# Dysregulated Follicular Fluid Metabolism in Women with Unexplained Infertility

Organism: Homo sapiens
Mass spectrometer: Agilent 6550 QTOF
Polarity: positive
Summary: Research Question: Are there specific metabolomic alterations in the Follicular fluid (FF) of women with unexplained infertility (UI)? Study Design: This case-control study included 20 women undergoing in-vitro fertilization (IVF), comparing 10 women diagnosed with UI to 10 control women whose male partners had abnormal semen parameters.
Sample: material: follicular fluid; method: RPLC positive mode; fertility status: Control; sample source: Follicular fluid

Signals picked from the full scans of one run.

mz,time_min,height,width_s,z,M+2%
627.5257,11.30,6.6e3,28,1,-
522.5894,11.30,1.6e3,17,-,-
624.6193,11.30,1.2e3,17,-,-
894.1252,11.30,9.3e2,26,-,-
960.1633,11.30,9.1e2,34,2,-
887.5545,11.35,1.7e3,34,-,-
791.5657,11.42,1.5e3,39,-,-
916.1369,11.42,9.5e2,39,-,-
863.5521,11.42,5.5e2,21,-,-
550.6208,11.47,1.8e3,13,-,-
629.5403,11.47,1.6e3,53,1,-
889.5633,11.47,6.0e2,24,-,-
816.5779,11.52,9.9e2,23,-,-
864.1134,11.52,5.6e2,24,-,-
773.5816,11.57,4.9e3,28,-,-
929.6519,11.57,1.2e3,27,2,-
907.6380,11.57,1.2e3,30,2,-
886.1296,11.57,8.7e2,14,-,-
981.6781,11.57,6.2e2,37,2,-
951.6657,11.61,1.5e3,20,2,-
995.6915,11.61,1.2e3,20,2,-
973.6785,11.61,1.1e3,27,2,-
751.7552,11.61,8.0e2,14,-,-
855.6169,11.61,7.2e2,11,2,-
878.1307,11.61,5.8e2,17,-,-
943.1587,11.61,5.6e2,20,-,-
987.6929,11.65,2.0e3,24,2,-
943.6663,11.65,2.0e3,27,2,-
965.6805,11.65,1.9e3,22,2,-
921.6535,11.65,1.2e3,17,2,-
899.6426,11.65,1.0e3,20,2,-
979.6962,11.75,2.1e3,21,2,-
957.6823,11.75,1.6e3,14,2,-
935.6675,11.75,1.5e3,21,2,-
949.6842,11.75,1.2e3,16,2,-
913.6536,11.75,1.2e3,14,2,-
927.6723,11.75,1.0e3,11,2,-
979.1887,11.75,8.8e2,11,-,-
536.4303,11.75,7.0e2,21,-,-
993.7099,11.80,1.7e3,16,2,-
971.6969,11.80,1.5e3,16,2,-
985.7099,11.80,1.2e3,13,-,-
963.6967,11.80,8.7e2,16,-,-
779.7852,11.80,7.9e2,16,-,-
770.5959,11.88,3.7e4,40,1,-
794.5961,11.88,3.7e4,62,-,-
757.6125,11.88,3.2e4,32,-,-
820.6110,11.88,1.5e4,37,1,-
718.5658,11.88,1.2e4,32,1,-
367.3304,11.88,3.4e3,24,1,-
870.7431,11.88,3.4e3,16,1,-
599.4950,11.88,3.0e3,18,-,-
549.4797,11.88,2.7e3,16,1,-
844.7256,11.88,1.1e3,13,-,-
647.5682,11.88,9.9e2,13,-,-
115.0522,11.88,9.2e2,13,-,-
523.4633,11.88,8.6e2,16,-,-
912.8580,11.88,8.3e2,13,-,-
941.6812,11.88,7.1e2,16,-,-
845.6118,11.88,5.7e2,21,-,-
872.7598,11.92,3.7e4,13,1,-
720.5809,11.92,2.5e4,29,1,9
898.7745,11.92,2.3e4,15,1,-
848.7594,11.92,2.2e4,15,1,-
783.6253,11.92,2.1e4,32,-,-
850.7740,11.92,2.1e4,15,1,24
666.6096,11.92,1.3e4,18,1,11
924.7897,11.92,1.3e4,15,1,-
601.5110,11.92,1.2e4,15,1,-
857.7463,11.92,1.1e4,15,1,-
718.6399,11.92,1.1e4,20,1,27
575.4955,11.92,1.0e4,15,1,-
671.5648,11.92,8.0e3,15,1,26
846.7438,11.92,7.4e3,16,1,-
896.7583,11.92,6.9e3,16,1,-
886.7758,11.92,5.1e3,15,1,-
856.7331,11.92,5.0e3,16,-,-
551.4957,11.92,4.7e3,15,1,-
922.7737,11.92,4.6e3,15,1,-
690.6092,11.92,4.4e3,16,1,-
862.6191,11.92,3.6e3,38,1,-
862.7748,11.92,3.5e3,20,1,-
695.5647,11.92,2.6e3,18,1,-
819.5987,11.92,2.5e3,53,-,-
692.6231,11.92,2.3e3,18,-,-
912.7894,11.92,2.2e3,20,1,-
649.5822,11.92,2.1e3,18,1,-
948.7900,11.92,1.9e3,15,-,-
704.6210,11.92,1.9e3,15,-,-
161.1298,11.92,1.7e3,16,-,-
105.0680,11.92,1.6e3,15,-,-
243.2064,11.92,1.6e3,13,-,-
147.1145,11.92,1.4e3,13,-,-
910.7706,11.92,1.3e3,15,-,-
856.5731,11.92,1.3e3,37,-,-
753.5755,11.92,1.3e3,32,1,-
742.6368,11.92,1.2e3,20,-,-
175.1448,11.92,1.2e3,13,-,-
257.2222,11.92,1.1e3,13,-,-
999.7254,11.92,8.8e2,13,-,-
